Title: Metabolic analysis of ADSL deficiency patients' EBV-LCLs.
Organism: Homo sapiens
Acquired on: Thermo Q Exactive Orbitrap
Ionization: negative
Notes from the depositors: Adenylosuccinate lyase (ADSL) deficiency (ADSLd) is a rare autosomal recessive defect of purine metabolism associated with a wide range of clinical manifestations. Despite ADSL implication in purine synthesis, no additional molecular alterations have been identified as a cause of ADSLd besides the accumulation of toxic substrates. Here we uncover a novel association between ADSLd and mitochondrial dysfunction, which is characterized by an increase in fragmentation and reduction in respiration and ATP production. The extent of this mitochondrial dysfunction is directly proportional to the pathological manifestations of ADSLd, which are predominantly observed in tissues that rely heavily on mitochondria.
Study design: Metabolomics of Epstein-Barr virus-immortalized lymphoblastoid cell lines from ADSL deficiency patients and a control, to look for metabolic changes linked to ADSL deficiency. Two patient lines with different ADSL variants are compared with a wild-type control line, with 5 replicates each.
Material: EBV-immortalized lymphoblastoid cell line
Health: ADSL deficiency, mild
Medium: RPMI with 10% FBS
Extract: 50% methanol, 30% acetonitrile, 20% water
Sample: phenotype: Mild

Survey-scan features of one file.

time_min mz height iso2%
4.96 121.051 3.1e5 -
4.96 188.939 2.2e5 -
4.96 94.984 5.9e4 -
4.98 95.980 4.2e5 -
4.98 173.957 3.2e5 -
4.98 76.970 3.1e5 -
4.98 125.900 2.2e5 -
4.98 157.025 1.8e5 -
4.98 113.036 1.3e5 -
4.98 232.026 5.1e4 -
5.00 85.030 4.8e5 -
5.06 169.051 5.0e4 -
5.08 78.919 2.6e5 -
5.13 256.086 5.2e4 -
5.13 253.108 4.6e4 -
5.15 219.157 4.4e4 -
5.17 125.900 2.0e5 -
5.17 206.950 1.5e5 -
5.17 140.978 1.3e5 -
5.19 116.929 5.1e5 -
5.21 153.056 4.6e4 -
5.21 215.838 4.6e4 -
5.23 128.072 8.8e4 -
5.25 167.058 2.1e5 -
5.25 180.034 1.5e5 -
5.27 125.900 1.8e5 -
5.27 83.036 7.7e4 -
5.29 203.083 4.8e5 -
5.32 76.970 3.3e5 -
5.32 377.983 9.0e4 -
5.32 214.022 6.5e4 -
5.32 94.993 5.1e4 -
5.32 213.114 4.4e4 -
5.34 118.051 6.3e4 -
5.34 310.878 5.3e4 -
5.34 225.065 5.2e4 -
5.34 173.057 4.7e4 -
5.36 234.922 4.6e4 -
5.38 105.936 4.4e5 -
5.38 154.947 4.0e5 -
5.38 96.978 3.3e5 -
5.38 125.900 2.2e5 -
5.38 174.955 2.0e5 -
5.38 140.035 7.1e4 -
5.38 290.988 6.5e4 -
5.40 117.929 6.6e4 -
5.40 259.130 6.5e4 -
5.40 219.190 4.9e4 -
5.40 149.024 4.4e4 -
5.42 334.897 2.0e5 -
5.42 192.103 4.5e4 -
5.42 121.066 4.4e4 -
5.44 233.924 7.9e4 -
5.44 268.925 7.7e4 -
5.44 174.962 5.1e4 -
5.46 235.954 2.1e5 -
5.46 297.135 5.1e4 -
5.46 417.976 4.4e4 -
5.46 152.996 4.4e4 -
5.48 232.925 4.1e5 -
5.48 272.883 1.1e5 -
5.48 195.906 1.0e5 -
5.48 253.087 4.5e4 -
5.51 312.012 1.3e5 -
5.53 313.931 1.1e5 -
5.53 97.030 6.6e4 -
5.53 123.045 4.5e4 -
5.55 294.904 2.1e5 -
5.55 400.868 1.2e5 -
5.55 312.915 9.8e4 -
5.55 268.740 7.5e4 -
5.55 244.906 6.7e4 -
5.55 264.743 4.9e4 -
5.57 242.079 6.5e4 -
5.61 78.919 4.0e5 -
5.61 310.902 6.2e4 -
5.61 132.030 4.6e4 -
5.61 220.083 4.5e4 -
5.63 283.078 1.0e5 -
5.65 80.917 5.5e5 -
5.65 87.020 4.6e4 -
5.67 222.765 4.6e5 -
5.67 124.122 4.1e5 -
5.67 224.763 3.1e5 -
5.67 220.767 1.7e5 -
5.67 160.849 7.3e4 -
5.70 243.062 4.2e5 -
5.70 226.761 7.1e4 -
5.70 171.078 6.9e4 -
5.72 85.030 4.3e5 -
5.72 146.082 1.6e5 -
5.72 105.019 1.4e5 -
5.72 217.072 4.7e4 -
5.74 142.917 3.2e5 -
5.74 252.884 2.8e5 -
5.74 114.936 1.4e5 -
5.74 332.860 9.1e4 -
5.76 228.932 5.1e5 -
5.76 254.882 3.4e5 -
5.76 266.741 9.8e4 -
